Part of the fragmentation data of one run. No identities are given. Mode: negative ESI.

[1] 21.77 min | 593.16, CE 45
593.16 , 100
449.00 , 24
354.93 , 25
324.73 , 23
324.42 , 25
285.34 , 25
259.45 , 24
227.91 , 22
150.87 , 24
134.46 , 26
133.38 , 29
133.05 , 26
119.97 , 23
116.86 , 31

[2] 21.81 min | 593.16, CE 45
593.16 , 100
586.66 , 71
555.67 , 84
380.38 , 56
329.42 , 63
328.43 , 63
305.11 , 59
303.49 , 61
190.45 , 57
187.19 , 63
138.79 , 59
127.49 , 70

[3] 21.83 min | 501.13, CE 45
501.13 , 100
316.49 , 34
292.06 , 36
243.70 , 37
202.46 , 36
119.15 , 36
108.34 , 34
105.55 , 40

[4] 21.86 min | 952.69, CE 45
844.89 , 75
813.80 , 74
754.23 , 86
510.78 , 69
439.42 , 70
405.09 , 92
314.71 , 71
312.85 , 72
307.22 , 100
283.57 , 82
282.07 , 72
277.20 , 73
245.76 , 72
229.59 , 87
177.91 , 75
169.58 , 79
127.18 , 73
105.65 , 72

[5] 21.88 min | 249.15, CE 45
194.24 , 84
171.03 , 91
170.45 , 82
124.10 , 100
119.32 , 76

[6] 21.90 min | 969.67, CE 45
960.24 , 83
506.67 , 80
504.64 , 86
371.18 , 82
365.08 , 80
257.30 , 86
199.60 , 81
189.53 , 77
166.93 , 85
160.91 , 89
160.18 , 84
157.33 , 73
154.63 , 83
151.83 , 77
151.33 , 95
131.15 , 100
124.98 , 86
120.11 , 80
116.68 , 90
110.20 , 76
109.56 , 83
108.62 , 83

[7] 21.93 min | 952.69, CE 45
906.68 , 100
796.04 , 68
769.20 , 67
388.89 , 68
383.78 , 72
378.59 , 79
373.20 , 71
311.82 , 89
307.24 , 89
252.16 , 76
251.27 , 89
213.07 , 73
171.93 , 71
168.35 , 67
157.39 , 71
140.24 , 64
140.15 , 62
126.26 , 65
118.81 , 69
101.24 , 70

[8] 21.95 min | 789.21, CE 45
789.21 , 100
675.34 , 14
645.38 , 14
520.36 , 14
479.44 , 14
376.39 , 19
356.87 , 13
350.84 , 12
339.24 , 12
295.70 , 12
258.89 , 12
222.62 , 12
179.18 , 14
172.37 , 13
150.64 , 13
142.77 , 12

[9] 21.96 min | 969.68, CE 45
441.60 , 69
371.42 , 75
356.86 , 85
347.90 , 69
276.04 , 68
235.44 , 95
228.08 , 79
217.16 , 79
175.71 , 64
161.69 , 78
149.39 , 75
143.29 , 70
117.37 , 72
115.90 , 69
115.70 , 70
114.62 , 100
105.49 , 61
101.73 , 72

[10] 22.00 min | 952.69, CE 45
752.84 , 98
594.90 , 78
584.23 , 81
458.94 , 91
445.35 , 97
416.90 , 80
415.91 , 78
385.05 , 86
299.10 , 100
295.60 , 90
275.54 , 84
271.47 , 89
228.42 , 98
150.92 , 85
118.32 , 86
102.78 , 79

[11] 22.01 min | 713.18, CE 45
713.18 , 100
677.04 , 38
669.19 , 44
343.16 , 32
316.00 , 31
314.24 , 38
302.71 , 39
296.06 , 34
204.54 , 32
178.49 , 34
149.74 , 40
149.40 , 33
135.11 , 35
134.43 , 37
132.75 , 38
124.98 , 33
117.55 , 29
116.64 , 39
115.10 , 31
111.15 , 35
105.78 , 32
104.26 , 37

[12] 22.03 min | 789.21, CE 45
789.21 , 100
781.50 , 11
777.10 , 10
724.33 , 11
552.04 , 11
513.50 , 11
281.93 , 10
265.66 , 11
231.69 , 11
208.80 , 10
183.41 , 11
171.89 , 9
159.40 , 13
154.97 , 9
120.80 , 9
117.63 , 10
115.03 , 11
106.95 , 11
104.89 , 10

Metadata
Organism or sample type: Hevea guianensis
Mass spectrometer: Thermo LTQ XL
Study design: Latex lipidomes of six Hevea species and varieties were compared to find lipid differences that may underlie latex properties. H. brasiliensis was compared with related Hevea species, using three biological replicates per sample.
Method: negative mode, reversed phase C18
Material: latex
This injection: chromatography: Reversed phase; CERI L-column3 C18 Metal-Free column (100 x 2mm, 2µm)
Study: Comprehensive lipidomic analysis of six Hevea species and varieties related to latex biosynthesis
